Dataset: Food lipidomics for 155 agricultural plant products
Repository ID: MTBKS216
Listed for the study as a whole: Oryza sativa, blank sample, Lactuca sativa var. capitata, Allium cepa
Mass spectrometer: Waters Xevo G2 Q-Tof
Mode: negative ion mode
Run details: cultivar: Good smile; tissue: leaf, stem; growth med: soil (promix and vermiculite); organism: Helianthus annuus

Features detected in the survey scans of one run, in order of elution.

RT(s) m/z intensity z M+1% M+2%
411 868.609 5.0e2 - - -
411 871.621 3.6e2 - - -
411 1035.804 3.4e2 - - -
411 187.941 2.9e2 - - -
411 1419.936 3.2e2 - - -
411 142.884 2.8e2 - - -
411 134.039 1.5e2 - - -
411 199.803 3.9e2 - - -
411 159.979 1.8e2 - - -
411 150.064 1.6e2 - - -
412 547.504 2.5e2 - - -
412 872.622 1.8e2 - - -
412 696.474 5.4e2 - - -
412 928.692 3.9e2 - - -
412 793.443 2.5e2 - - -
412 842.583 2.5e2 - - -
412 155.865 1.5e2 - - -
412 1447.958 4.5e2 1 59 -
412 697.477 4.4e2 - - -
412 1448.940 2.0e2 - - -
412 383.319 1.6e2 - - -
413 763.607 3.5e2 - - -
413 367.322 1.7e2 - - -
413 180.839 4.8e2 - - -
413 517.462 4.7e2 - - -
413 670.460 4.2e2 - - -
414 766.696 3.1e2 - - -
414 669.454 6.6e2 - - -
414 898.651 3.3e2 - - -
414 199.808 1.7e2 - - -
415 197.811 3.0e2 - - -
415 395.353 1.8e2 - - -
415 480.493 4.5e2 - - -
415 938.531 4.1e2 - - -
415 144.880 3.4e2 - - -
415 939.511 2.8e2 - - -
415 699.491 2.0e2 - - -
415 1467.950 1.7e2 - - -
415 1419.921 4.5e2 - - -
415 691.437 4.2e2 - - -
415 123.055 3.8e2 - - -
415 1420.945 2.7e2 - - -
416 603.572 3.5e2 - - -
416 221.846 2.7e2 - - -
416 124.051 1.7e2 - - -
416 159.979 2.1e2 - - -
416 672.470 5.1e2 - - -
416 485.293 1.9e2 - - -
416 1037.820 2.6e2 - - -
416 599.534 2.3e2 - - -
416 791.413 1.6e2 - - -
417 127.052 2.4e2 - - -
417 670.449 2.2e2 - - -
417 221.842 2.2e2 - - -
417 518.465 1.7e2 - - -
417 134.037 1.5e2 - - -
417 1419.936 4.0e2 - - -
417 110.042 3.9e2 - - -
417 842.604 3.1e2 - - -
418 673.471 3.2e2 - - -
418 144.882 2.3e2 - - -
418 699.496 2.8e2 - - -
418 142.883 2.6e2 - - -
418 1543.897 2.3e2 - - -
418 793.421 2.0e2 - - -
418 937.542 4.0e2 - - -
418 871.626 3.8e2 - - -
418 187.937 1.5e2 - - -
419 843.593 3.1e2 - - -
419 1441.931 2.5e2 - - -
419 120.056 2.4e2 - - -
419 694.463 4.3e2 - - -
419 124.048 2.7e2 - - -
419 106.041 1.9e2 - - -
420 142.877 3.5e2 - - -
420 884.652 2.1e2 - - -
420 868.611 3.0e2 - - -
420 1442.899 2.6e2 - - -
420 951.520 2.4e2 - - -
420 938.538 3.4e2 - - -
420 1446.952 7.0e2 - - -
420 197.807 5.0e2 - - -
420 1444.933 4.5e2 - - -
420 159.975 3.4e2 - - -
420 692.438 2.8e2 - - -
420 1543.936 2.0e2 - - -
420 1468.941 1.8e2 - - -
421 672.479 7.4e2 - - -
421 942.703 1.8e2 - - -
421 517.447 5.2e2 - - -
421 699.495 2.2e2 - - -
421 199.801 1.6e2 - - -
421 669.453 6.6e2 - - -
421 599.539 4.1e2 - - -
421 142.881 2.8e2 - - -
421 187.942 2.6e2 - - -
421 870.631 5.8e2 1 79 -
421 546.495 4.5e2 - - -
421 600.555 2.4e2 - - -
422 697.472 3.4e2 - - -
